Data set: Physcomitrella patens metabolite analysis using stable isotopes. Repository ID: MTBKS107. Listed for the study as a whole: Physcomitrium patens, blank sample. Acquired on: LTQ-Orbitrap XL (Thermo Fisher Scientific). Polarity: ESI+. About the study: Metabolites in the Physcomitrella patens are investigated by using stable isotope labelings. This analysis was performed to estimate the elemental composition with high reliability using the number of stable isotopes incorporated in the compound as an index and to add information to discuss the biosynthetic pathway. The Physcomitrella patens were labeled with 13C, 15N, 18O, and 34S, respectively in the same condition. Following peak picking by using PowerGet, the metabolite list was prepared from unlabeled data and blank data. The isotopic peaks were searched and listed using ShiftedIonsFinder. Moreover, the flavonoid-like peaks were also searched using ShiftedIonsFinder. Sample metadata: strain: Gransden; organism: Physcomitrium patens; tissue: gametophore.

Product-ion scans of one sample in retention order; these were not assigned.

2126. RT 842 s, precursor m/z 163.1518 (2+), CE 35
58.1434 | 42
59.1902 | 61
60.2612 | 24
107.1554 | 4
133.8089 | 8
182.1997 | 7
210.1819 | 5
211.2440 | 5
224.2018 | 71
225.2357 | 14
252.2070 | 100
253.2014 | 17
254.2817 | 4
266.2022 | 33
267.1732 | 21
268.2359 | 8

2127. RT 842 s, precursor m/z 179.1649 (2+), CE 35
149.7251 | 7
170.7105 | 100
269.1608 | 10
286.2803 | 8

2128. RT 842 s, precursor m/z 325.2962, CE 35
210.1961 | 31
238.2586 | 9
266.2125 | 100

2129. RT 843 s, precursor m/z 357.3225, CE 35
141.0840 | 3
182.0981 | 9
210.0808 | 7
211.2102 | 5
212.2246 | 5
227.1240 | 6
228.2075 | 4
241.2446 | 100
269.1017 | 58
270.3357 | 3
281.2946 | 7
298.2173 | 87

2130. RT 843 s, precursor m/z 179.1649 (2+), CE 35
149.8045 | 9
170.7669 | 100
269.1238 | 13
286.2625 | 11

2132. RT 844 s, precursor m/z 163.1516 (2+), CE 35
58.1754 | 42
59.2016 | 59
60.1806 | 19
107.1313 | 4
133.7462 | 6
182.2527 | 9
210.1753 | 5
211.1397 | 5
224.1638 | 71
225.2602 | 12
252.2463 | 100
253.2420 | 16
266.2688 | 33
267.2362 | 17
268.2560 | 6

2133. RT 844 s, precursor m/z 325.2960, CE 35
210.1634 | 33
238.3259 | 10
266.2178 | 100

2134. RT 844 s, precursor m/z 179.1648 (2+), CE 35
149.6965 | 10
170.6892 | 100
269.1136 | 16
286.2347 | 12

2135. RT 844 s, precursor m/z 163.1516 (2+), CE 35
58.1961 | 40
59.1678 | 56
60.1471 | 24
133.7272 | 6
182.2188 | 9
210.2504 | 4
211.1482 | 6
224.1818 | 78
225.3121 | 12
252.2066 | 100
253.2542 | 16
266.2949 | 33
267.1559 | 17
268.1439 | 6

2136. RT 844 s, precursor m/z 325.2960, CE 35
210.2166 | 30
211.2466 | 25
238.2412 | 7
266.2596 | 71
267.2238 | 100

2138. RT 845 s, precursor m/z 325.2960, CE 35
210.2047 | 35
211.2002 | 4
238.2721 | 9
266.1992 | 100
267.3315 | 15

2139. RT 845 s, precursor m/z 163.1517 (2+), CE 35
58.1660 | 37
59.1868 | 52
60.1845 | 20
112.6336 | 3
133.7129 | 5
182.2160 | 9
210.2361 | 4
211.2234 | 4
224.1881 | 66
225.1933 | 6
252.1793 | 100
253.2918 | 10
266.1987 | 31
267.1569 | 16
268.3510 | 4

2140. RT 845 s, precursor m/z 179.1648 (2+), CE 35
149.7244 | 10
170.6778 | 100
269.1727 | 15
286.2929 | 14

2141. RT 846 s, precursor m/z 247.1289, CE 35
118.0893 | 100
184.1668 | 6
229.0809 | 9
230.1383 | 41

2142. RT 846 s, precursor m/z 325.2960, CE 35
210.2348 | 32
211.1768 | 25
238.2825 | 7
266.2693 | 72
267.2332 | 100

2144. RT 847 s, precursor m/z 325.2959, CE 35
210.1772 | 32
238.2490 | 9
266.2220 | 100
267.3132 | 13

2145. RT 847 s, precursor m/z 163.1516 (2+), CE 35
58.1820 | 34
59.1582 | 49
60.1903 | 18
133.7489 | 4
182.2092 | 9
210.1751 | 3
211.1743 | 4
224.1747 | 71
225.2993 | 4
252.2613 | 100
253.2937 | 6
266.2393 | 34
267.1394 | 15
268.2584 | 4

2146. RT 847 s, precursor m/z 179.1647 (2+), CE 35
149.6919 | 9
170.7347 | 100
269.1502 | 14
286.3372 | 13

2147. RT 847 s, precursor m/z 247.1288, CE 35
118.0914 | 100
184.1665 | 6
229.0790 | 8
230.0794 | 39

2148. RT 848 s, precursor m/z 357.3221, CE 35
114.1397 | 22
182.1542 | 6
210.1057 | 6
211.2386 | 3
227.0639 | 5
241.2245 | 100
269.1599 | 64
281.1489 | 9
298.2326 | 75

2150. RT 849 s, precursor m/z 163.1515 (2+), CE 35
58.1841 | 46
59.1991 | 53
60.1855 | 20
107.1154 | 6
133.7782 | 6
182.2079 | 8
210.2645 | 4
211.2675 | 6
224.1959 | 67
225.2260 | 9
252.2121 | 100
253.1864 | 16
254.3085 | 4
266.2333 | 32
267.1859 | 20
268.2525 | 7

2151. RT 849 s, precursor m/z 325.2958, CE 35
210.2213 | 31
238.2812 | 9
266.1868 | 100

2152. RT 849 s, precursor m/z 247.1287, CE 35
118.0822 | 100
184.1408 | 7
229.1111 | 10
230.0891 | 38

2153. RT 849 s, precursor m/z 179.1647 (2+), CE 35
149.7068 | 9
170.7083 | 100
241.3230 | 3
269.1297 | 15
286.3032 | 13

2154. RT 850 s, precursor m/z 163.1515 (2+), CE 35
58.2604 | 40
59.1908 | 54
60.1852 | 21
133.6766 | 5
182.2557 | 8
210.2021 | 4
211.2720 | 4
224.1675 | 71
225.3215 | 9
252.2157 | 100
253.2299 | 18
266.2556 | 34
267.1662 | 17
268.2306 | 5

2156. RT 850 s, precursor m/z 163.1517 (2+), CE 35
58.1751 | 41
59.1837 | 62
60.1885 | 21
112.5789 | 3
133.8471 | 7
182.2456 | 9
210.1738 | 5
211.2049 | 5
224.2080 | 67
225.2176 | 11
252.1991 | 100
253.2012 | 18
266.2088 | 31
267.2766 | 13
268.2229 | 5

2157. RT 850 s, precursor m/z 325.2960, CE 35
210.2084 | 32
238.3005 | 9
266.2017 | 100

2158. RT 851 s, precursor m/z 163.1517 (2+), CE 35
58.1586 | 39
59.1661 | 57
60.2611 | 19
133.6491 | 4
182.1406 | 11
210.3387 | 5
211.2146 | 5
224.2065 | 76
225.2189 | 7
252.1993 | 100
253.2565 | 18
266.2049 | 32
267.2121 | 21
268.3269 | 3

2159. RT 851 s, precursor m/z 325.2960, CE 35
210.1640 | 30
211.1384 | 27
238.2870 | 6
266.2111 | 66
267.2258 | 100

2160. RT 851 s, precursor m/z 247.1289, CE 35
118.1051 | 100
184.0885 | 7
229.0853 | 11
230.1224 | 39

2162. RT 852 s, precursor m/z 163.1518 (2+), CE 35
58.1706 | 44
59.1891 | 55
60.1784 | 23
107.0804 | 3
112.5176 | 3
133.7755 | 7
182.2230 | 7
210.1814 | 4
211.2224 | 5
224.1697 | 78
225.3213 | 13
252.1812 | 100
253.2919 | 16
254.2551 | 3
266.2044 | 29
267.1949 | 19
268.3172 | 6

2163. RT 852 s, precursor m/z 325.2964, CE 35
210.1750 | 32
238.2733 | 9
266.2196 | 100

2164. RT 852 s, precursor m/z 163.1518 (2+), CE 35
58.1737 | 36
59.1671 | 57
60.2566 | 21
133.7126 | 6
182.2285 | 9
210.2955 | 3
211.2181 | 5
224.1638 | 71
225.2149 | 9
252.2126 | 100
253.1957 | 18
266.2113 | 34
267.2100 | 16
268.2129 | 5

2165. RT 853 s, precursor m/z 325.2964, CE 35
210.2206 | 36
266.1972 | 86
267.2242 | 100

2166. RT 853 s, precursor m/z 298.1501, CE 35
101.1141 | 26
119.0171 | 100
152.1657 | 5
268.0560 | 3
279.2469 | 8

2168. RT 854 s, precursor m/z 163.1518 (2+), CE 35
58.1664 | 43
59.1521 | 56
60.1707 | 20
133.7486 | 7
182.2117 | 8
210.2178 | 4
211.2308 | 5
224.1992 | 68
225.2301 | 9
252.2087 | 100
253.3315 | 16
254.2171 | 4
266.2325 | 27
267.2303 | 15
268.2312 | 4

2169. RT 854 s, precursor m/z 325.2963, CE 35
210.1758 | 34
238.3402 | 10
266.2249 | 100

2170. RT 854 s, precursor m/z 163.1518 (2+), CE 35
58.1654 | 39
59.1562 | 54
60.1770 | 21
133.6592 | 4
182.2554 | 10
210.1974 | 5
211.1775 | 5
224.2056 | 67
225.1607 | 9
252.2125 | 100
253.2136 | 15
266.3033 | 36
267.2011 | 15
268.2308 | 5

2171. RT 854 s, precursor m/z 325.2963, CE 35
210.1620 | 25
211.2018 | 26
239.2943 | 8
266.2203 | 56
267.1948 | 100

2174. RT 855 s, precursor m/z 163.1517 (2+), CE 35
58.1940 | 39
59.1623 | 53
60.1821 | 23
107.1648 | 3
133.7373 | 4
182.2457 | 8
210.1770 | 4
211.1913 | 5
224.1604 | 72
225.1949 | 11
252.2296 | 100
253.2160 | 17
266.2260 | 34
267.1815 | 14
268.3191 | 6
